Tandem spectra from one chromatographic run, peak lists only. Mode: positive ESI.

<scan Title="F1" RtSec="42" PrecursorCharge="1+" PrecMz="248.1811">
<Mz>248.181 206.072 191.077 191.040 136.048 131.138 130.142 129.132 128.135 127.125 126.128 80.949 78.026</Mz>
<abundance>100 6 6 24 5 35 45 29 25 24 28 63 4</abundance>
</scan>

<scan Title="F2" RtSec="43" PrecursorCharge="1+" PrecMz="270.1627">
<Mz>270.162 210.870 160.043 143.016 135.003 115.022 92.017 87.027 82.946 80.949 59.061</Mz>
<abundance>34 11 3 2 6 13 2 3 100 63 2</abundance>
</scan>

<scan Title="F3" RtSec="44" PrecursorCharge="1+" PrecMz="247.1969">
<Mz>247.198 206.876 131.138 130.142 129.132 128.135 127.125 126.128 80.949</Mz>
<abundance>14 3 5 11 4 9 3 9 100</abundance>
</scan>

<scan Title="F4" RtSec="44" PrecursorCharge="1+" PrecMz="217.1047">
<Mz>217.105 90.977 80.949 59.061</Mz>
<abundance>100 3 16 11</abundance>
</scan>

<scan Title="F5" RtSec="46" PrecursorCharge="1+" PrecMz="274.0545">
<Mz>274.055 216.013 206.875 205.068 186.020 126.128 90.978 80.949 61.041</Mz>
<abundance>100 1 1 1 2 41 1 17 2</abundance>
</scan>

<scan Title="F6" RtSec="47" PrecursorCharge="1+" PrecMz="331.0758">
<Mz>331.076 289.984 288.982 164.930 163.080 162.077 148.057 147.053 82.946 80.949</Mz>
<abundance>100 7 27 3 2 11 11 75 2 2</abundance>
</scan>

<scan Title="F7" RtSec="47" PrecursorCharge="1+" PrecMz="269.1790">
<Mz>269.179 252.036 228.084 208.873 181.084 164.930 160.043 143.016 115.022 100.076 92.017 87.027 85.011 82.946 80.949</Mz>
<abundance>100 2 2 5 1 3 7 3 19 2 2 4 2 27 51</abundance>
</scan>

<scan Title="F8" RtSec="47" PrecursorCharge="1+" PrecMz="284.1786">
<Mz>284.179 266.051 243.111 164.930 160.043 158.965 149.019 143.016 135.003 123.042 115.022 98.920 96.923 92.017 90.977 87.027 85.011 80.949</Mz>
<abundance>100 4 15 3 7 4 3 4 3 3 35 5 5 5 11 7 3 83</abundance>
</scan>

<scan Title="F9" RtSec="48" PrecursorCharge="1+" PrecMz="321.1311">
<Mz>321.132 280.044 279.040 205.069 187.058 186.074 135.003</Mz>
<abundance>100 3 10 1 1 1 1</abundance>
</scan>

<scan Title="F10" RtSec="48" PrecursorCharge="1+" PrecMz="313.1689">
<Mz>296.000 272.039 255.121 239.126 197.079 195.100 183.063 182.025 181.084 138.066 137.058 136.965 123.042 85.029 82.946 80.949 80.024 59.061</Mz>
<abundance>20 24 7 32 8 13 31 7 100 8 14 19 50 11 11 8 9 8</abundance>
</scan>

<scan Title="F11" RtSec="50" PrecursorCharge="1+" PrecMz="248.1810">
<Mz>248.181 206.876 147.025 134.097 131.138 130.142 129.132 128.135 127.125 126.128 80.949</Mz>
<abundance>100 2 1 3 27 24 22 13 13 11 71</abundance>
</scan>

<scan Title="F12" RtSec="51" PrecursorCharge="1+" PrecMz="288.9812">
<Mz>288.982 162.077 148.057 147.053 80.949</Mz>
<abundance>18 20 3 100 5</abundance>
</scan>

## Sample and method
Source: Homo sapiens
Method: positive mode (ESI+)
Extract: chloroform/methanol (2:1)
Material: plasma
Project: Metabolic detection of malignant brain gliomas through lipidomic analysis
